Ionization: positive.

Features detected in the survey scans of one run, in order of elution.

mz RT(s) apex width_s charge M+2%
108.903 563 7.1e0 4 - -
178.989 564 1.7e1 12 - -
114.970 564 1.7e1 6 - -
101.071 564 1.2e1 23 - -
159.964 564 9.1e0 8 - -
135.929 564 4.1e0 8 - -
100.279 564 3.0e0 11 - -
187.924 565 2.0e1 22 - -
110.978 565 1.3e1 5 - -
111.518 565 7.1e0 13 - -
102.011 565 5.1e0 15 - -
135.968 566 1.9e1 24 - -
130.971 566 1.2e1 7 - -
102.958 566 1.0e1 10 - -
153.958 567 1.8e1 16 - -
147.928 567 7.4e0 8 - -
109.972 568 9.1e0 11 - -
108.961 569 1.2e1 8 - -
146.957 569 7.1e0 9 - -
539.677 570 6.1e0 6 - -
158.000 571 1.6e1 9 - -
297.091 571 1.0e1 7 - -
112.957 573 1.6e1 9 - -
130.966 573 8.1e0 7 - -
100.089 573 5.7e0 11 - -
144.987 574 1.1e1 9 - -
223.986 574 9.5e0 9 - -
135.972 575 1.6e1 9 - -
119.960 575 1.6e1 39 - -
153.963 575 1.5e1 8 - -
118.964 575 1.2e1 10 - -
284.917 575 1.1e1 7 - -
153.131 575 9.1e0 14 - -
109.513 576 7.1e0 11 - -
100.384 576 7.1e0 9 - -
119.009 578 3.0e0 6 - -
102.507 579 1.4e1 42 - -
119.955 581 1.0e1 8 - -
297.085 582 1.4e1 6 - -
391.283 582 1.3e1 36 - -
291.885 582 1.0e1 15 - -
113.014 582 5.1e0 7 - -
257.852 582 4.1e0 9 - -
112.516 583 3.0e0 7 - -
154.965 584 1.7e1 7 - -
223.985 584 7.1e0 5 - -
130.967 585 1.5e1 7 - -
153.959 585 1.5e1 8 - -
265.868 585 9.2e0 6 - -
165.985 585 5.1e0 7 - -
184.925 586 1.7e1 10 - -
246.880 586 8.1e0 8 - -
482.821 586 7.1e0 7 - -
161.975 586 7.1e0 8 - -
153.962 587 1.2e1 7 - -
236.936 587 7.1e0 7 - -
128.035 588 6.8e0 11 - -
185.924 589 1.8e1 40 - -
181.927 589 1.7e1 14 - -
109.973 589 1.3e1 6 - -
102.007 589 8.1e0 4 - -
241.884 590 2.0e1 16 - -
189.929 590 1.0e1 12 - -
108.909 590 4.1e0 18 - -
112.958 591 1.2e1 13 - -
142.993 592 1.9e1 9 - -
119.959 592 1.2e1 12 - -
252.864 592 1.2e1 10 - -
236.941 593 9.1e0 8 - -
302.865 593 8.1e0 8 - -
100.078 593 3.0e0 8 - -
267.895 594 1.6e1 12 - -
159.966 594 1.1e1 9 - -
313.908 594 1.0e1 8 - -
129.128 595 5.1e0 6 - -
178.988 596 1.6e1 11 - -
101.074 596 1.4e1 7 - -
158.006 596 1.3e1 10 - -
185.983 596 1.1e1 9 - -
124.960 597 1.1e1 11 - -
108.516 598 1.4e1 8 - -
126.972 598 9.1e0 6 - -
100.962 599 1.7e1 18 - -
101.066 599 1.1e1 10 - -
284.915 599 9.1e0 14 - -
171.968 599 5.1e0 8 - -
108.964 600 1.5e1 19 - -
297.242 601 5.9e0 8 - -
799.544 601 5.1e0 9 - -
153.961 602 1.8e1 9 - -
188.980 602 7.1e0 6 - -
102.009 603 9.9e0 11 - -
191.180 603 7.1e0 8 - -
293.886 604 1.0e1 18 - -
111.116 604 7.1e0 10 - -
114.077 604 4.1e0 8 - -
274.906 605 7.1e0 10 - -
121.960 605 5.1e0 11 - -
267.902 606 1.0e1 8 - -
110.976 606 7.3e0 7 - -
158.003 607 1.1e1 16 - -
103.962 607 9.1e0 31 - -
171.148 607 6.1e0 11 - -
156.990 608 1.4e1 15 - -
147.935 608 1.2e1 15 - -
318.303 608 8.2e0 6 - -
102.949 608 6.1e0 16 - -
202.424 608 4.1e0 7 - -
250.867 609 1.2e1 15 - -
153.126 609 9.1e0 20 - -
161.973 609 9.1e0 10 - -
184.922 610 1.5e1 10 - -
124.960 610 1.1e1 12 - -
108.517 610 9.1e0 13 - -
111.519 612 1.4e1 10 - -
211.432 612 8.6e0 4 - -
161.970 613 8.9e0 6 - -
291.881 614 1.3e1 11 - -
295.893 614 1.0e1 19 - -
159.967 614 1.0e1 15 - -
306.892 614 8.1e0 9 - -
142.956 614 7.6e0 12 - -
128.032 614 7.1e0 8 - -
109.969 616 1.6e1 29 - -
102.507 616 1.3e1 12 - -
149.933 617 1.7e1 11 - -
268.888 617 3.0e0 5 - -
245.884 619 1.3e1 7 - -
119.958 619 1.0e1 10 - -
211.433 619 5.1e0 8 - -
391.818 619 5.1e0 9 - -
108.962 620 2.1e1 7 - -
391.284 620 1.8e1 16 - -
184.924 621 1.8e1 7 - -
250.857 622 1.3e1 10 - -
189.931 622 9.5e0 11 - -
204.973 622 4.1e0 8 - -
181.926 623 1.4e1 10 - -
171.147 623 6.2e0 7 - -
291.887 624 1.7e1 8 - -
111.973 624 5.1e0 11 - -
124.958 625 1.4e1 10 - -
185.925 626 1.5e1 10 - -
133.930 626 7.5e0 10 - -
149.019 626 5.1e0 17 - -
156.967 628 5.5e0 8 - -
101.099 628 5.1e0 9 - -
119.959 629 1.4e1 5 - -
144.965 629 1.2e1 5 - -
155.969 629 5.1e0 12 - -
135.968 631 1.5e1 14 - -
223.996 631 8.1e0 9 - -
153.962 633 1.3e1 13 - -
185.984 633 7.1e0 7 - -
102.133 633 3.5e0 9 - -
181.923 634 1.6e1 11 - -
183.926 634 1.2e1 17 - -
108.517 634 1.1e1 29 - -
128.028 634 8.8e0 15 - -
298.093 634 8.1e0 5 - -
100.415 634 5.1e0 11 - -
178.989 635 1.4e1 9 - -
158.004 635 9.1e0 21 - -
391.283 636 1.2e1 8 - -
102.506 636 1.1e1 14 - -
101.070 636 1.0e1 8 - -
252.857 637 1.4e1 6 - -
241.884 637 1.3e1 4 - -
102.089 637 6.7e0 10 - -
176.951 638 4.1e0 8 - -
213.890 639 4.1e0 6 - -
101.455 639 3.0e0 8 - -
109.515 640 5.1e0 7 - -
185.930 641 1.8e1 6 - -
250.862 641 1.6e1 18 - -
297.080 641 1.3e1 15 - -
118.964 641 9.1e0 8 - -
297.085 642 1.5e1 10 - -
102.092 642 8.1e0 18 - -
183.962 643 4.2e0 8 - -
153.958 645 1.5e1 13 - -
291.888 645 1.2e1 8 - -
254.859 645 9.1e0 9 - -
100.313 646 4.1e0 5 - -
124.959 649 1.6e1 7 - -
149.930 649 1.0e1 8 - -
146.962 649 8.1e0 6 - -
125.965 650 1.8e1 43 - -
111.520 650 1.5e1 3 - -
284.917 650 9.1e0 10 - -
112.519 650 8.8e0 10 - -
112.958 652 1.3e1 12 - -
119.962 652 1.3e1 12 - -
100.444 652 7.1e0 13 - -
161.964 652 5.1e0 12 - -
400.797 652 4.1e0 10 - -
187.924 653 1.6e1 5 - -
313.904 653 1.0e1 14 - -
102.505 654 1.3e1 6 - -
108.515 654 1.2e1 22 - -
161.971 654 9.3e0 6 - -
106.905 654 4.1e0 8 - -
124.960 655 1.3e1 7 - -
189.930 655 1.2e1 9 - -
101.074 656 1.7e1 23 - -
125.967 656 1.6e1 9 - -
142.988 657 1.8e1 6 - -
185.993 657 9.1e0 9 - -
266.900 657 8.1e0 15 - -
189.926 658 1.1e1 9 - -
156.987 660 1.7e1 7 - -
293.884 660 1.5e1 8 - -
103.961 661 1.0e1 5 - -
236.172 661 4.1e0 10 - -
102.091 662 7.9e0 9 - -
202.430 662 3.0e0 12 - -
252.861 664 1.0e1 11 - -
118.964 665 9.7e0 12 - -
183.920 665 6.1e0 7 - -
163.965 665 5.1e0 10 - -
125.970 666 1.2e1 15 - -
100.167 666 4.1e0 8 - -
250.868 667 1.0e1 10 - -
113.016 667 7.1e0 12 - -
181.926 668 1.4e1 14 - -
153.960 668 1.4e1 12 - -
149.933 668 1.0e1 11 - -
109.972 669 1.1e1 9 - -
313.905 669 1.0e1 23 - -
258.900 669 9.1e0 12 - -
146.956 669 5.1e0 22 - -
187.928 670 2.0e1 14 - -
119.956 670 1.1e1 12 - -
244.887 670 6.1e0 8 - -
142.995 671 2.0e1 14 - -
116.966 671 1.7e1 3 - -
119.959 671 1.5e1 11 - -
241.882 671 1.5e1 14 - -
108.963 671 1.3e1 8 - -
106.908 671 4.1e0 9 - -
184.922 672 1.2e1 18 - -
144.967 672 7.2e0 6 - -
252.865 674 1.5e1 20 - -
178.986 674 1.2e1 9 - -
183.962 674 5.1e0 9 - -
186.918 675 5.1e0 7 - -
482.806 675 3.0e0 8 - -
181.925 677 1.4e1 23 - -
111.970 677 8.0e0 17 - -
102.010 677 6.1e0 10 - -
100.201 677 4.1e0 8 - -
100.448 678 7.1e0 6 - -
113.016 678 6.6e0 13 - -
102.096 679 5.1e0 10 - -
185.987 682 1.2e1 6 - -
109.514 682 7.1e0 17 - -
259.874 683 7.1e0 10 - -
114.962 684 1.4e1 5 - -
250.869 684 1.3e1 6 - -
108.963 684 8.9e0 19 - -
184.926 685 1.4e1 33 - -
147.957 685 1.4e1 5 - -
128.033 685 9.1e0 12 - -
102.505 686 1.1e1 7 - -
124.964 686 1.0e1 9 - -
147.928 686 9.1e0 5 - -
158.007 687 6.1e0 15 - -
391.283 688 1.1e1 13 - -
153.129 688 9.1e0 12 - -
110.016 688 4.1e0 8 - -
153.960 690 1.6e1 10 - -
100.959 690 1.6e1 10 - -
156.984 691 1.0e1 11 - -
179.073 691 8.1e0 7 - -
171.150 691 8.1e0 6 - -
130.966 691 6.1e0 7 - -
250.864 692 1.8e1 10 - -
119.961 693 1.5e1 8 - -
183.961 693 5.1e0 8 - -
128.954 695 1.0e1 15 - -
185.991 696 1.2e1 8 - -
102.090 696 9.3e0 11 - -
153.128 697 9.1e0 19 - -
111.520 697 9.1e0 10 - -
147.937 698 1.9e1 7 - -
189.929 698 9.1e0 26 - -
149.027 698 6.1e0 16 - -
106.908 698 5.1e0 7 - -
185.924 699 1.6e1 13 - -
284.912 699 1.1e1 6 - -
125.963 700 1.2e1 4 - -
295.890 700 1.2e1 4 - -
103.961 700 9.1e0 13 - -
114.962 701 1.7e1 11 - -
223.985 701 9.5e0 11 - -
109.968 701 8.1e0 5 - -
113.017 701 5.1e0 10 - -
241.886 702 1.7e1 5 - -
124.960 702 1.1e1 6 - -
186.919 702 9.0e0 6 - -
118.964 702 7.1e0 7 - -
161.970 702 6.1e0 6 - -
133.931 702 5.1e0 8 - -
313.908 704 1.6e1 7 - -
211.431 704 6.1e0 7 - -
111.968 704 5.1e0 10 - -
109.970 705 8.1e0 11 - -
110.980 705 6.1e0 8 - -
246.889 706 4.1e0 7 - -
252.862 707 1.3e1 5 - -
223.065 707 5.1e0 13 - -
146.961 708 5.1e0 11 - -
130.962 709 5.1e0 8 - -
282.275 710 1.4e1 10 - -
112.517 711 8.1e0 15 - -
245.886 712 2.0e1 8 - -
110.974 712 1.1e1 7 - -
124.966 712 9.1e0 21 - -
102.010 712 6.1e0 12 - -
661.482 712 5.1e0 7 - -
100.961 713 2.0e1 12 - -
572.434 713 1.7e1 11 - -
199.178 713 7.1e0 10 - -
156.991 715 1.4e1 7 - -
128.033 715 8.9e0 10 - -
158.001 715 8.1e0 13 - -
171.146 715 5.1e0 12 - -
291.889 716 1.9e1 7 - -
542.418 716 1.1e1 7 - -
391.278 717 1.2e1 6 - -
163.968 717 5.1e0 11 - -
410.348 718 1.3e1 4 - -
153.960 718 1.2e1 13 - -
119.956 718 8.1e0 9 - -
108.906 718 5.1e0 18 - -
293.884 719 1.5e1 11 - -
141.989 720 1.1e1 11 - -
161.972 720 8.1e0 11 - -
109.513 720 4.4e0 8 - -
100.234 720 4.1e0 7 - -
181.927 721 1.1e1 10 - -
149.935 722 1.8e1 11 - -
267.903 722 1.2e1 17 - -
147.932 722 1.0e1 11 - -
100.671 722 5.1e0 6 - -
130.974 722 4.1e0 7 - -
101.069 723 1.4e1 7 - -
223.984 724 9.9e0 11 - -
397.325 724 5.1e0 6 - -
140.950 726 1.3e1 9 - -
147.953 726 1.1e1 7 - -
284.908 726 8.1e0 6 - -
103.955 726 7.1e0 9 - -
223.990 727 9.1e0 13 - -
295.886 727 6.1e0 7 - -
154.969 728 1.7e1 17 - -
391.273 728 9.1e0 6 - -
119.960 729 1.4e1 18 - -
297.078 729 1.4e1 14 - -
111.966 729 5.1e0 9 - -
135.972 731 2.0e1 17 - -
113.016 731 5.1e0 11 - -
100.124 731 5.1e0 11 - -
153.960 734 9.1e0 8 - -
156.985 735 7.6e0 6 - -
245.884 736 1.7e1 26 - -
149.028 736 6.1e0 7 - -
181.927 737 1.7e1 19 - -
153.131 737 1.0e1 8 - -
112.957 737 8.5e0 16 - -
498.383 737 7.1e0 5 - -
176.958 737 4.1e0 8 - -
295.891 738 1.2e1 8 - -
289.852 738 1.1e1 7 - -
146.960 738 8.1e0 13 - -
283.854 738 4.1e0 8 - -
114.973 739 9.6e0 11 - -
223.990 739 9.1e0 13 - -
124.965 739 6.7e0 9 - -
178.988 739 6.1e0 8 - -
223.065 740 5.6e0 8 - -
236.947 740 5.1e0 8 - -
291.887 741 1.4e1 16 - -
103.961 742 8.1e0 16 - -
156.995 743 1.0e1 9 - -
183.928 745 8.1e0 7 - -
102.508 746 1.7e1 32 - -
223.987 747 1.2e1 6 - -
154.967 749 1.5e1 8 - -
116.971 750 8.1e0 12 - -
556.447 750 6.1e0 9 - -
110.975 750 4.1e0 18 - -
381.084 751 2.0e1 9 - -
252.857 751 1.7e1 6 - -
219.996 751 1.2e1 4 - -
299.080 751 9.1e0 6 - -
188.972 751 3.0e0 6 - -
185.924 753 1.4e1 17 - -
141.988 753 1.3e1 10 - -
111.519 753 1.2e1 18 - -
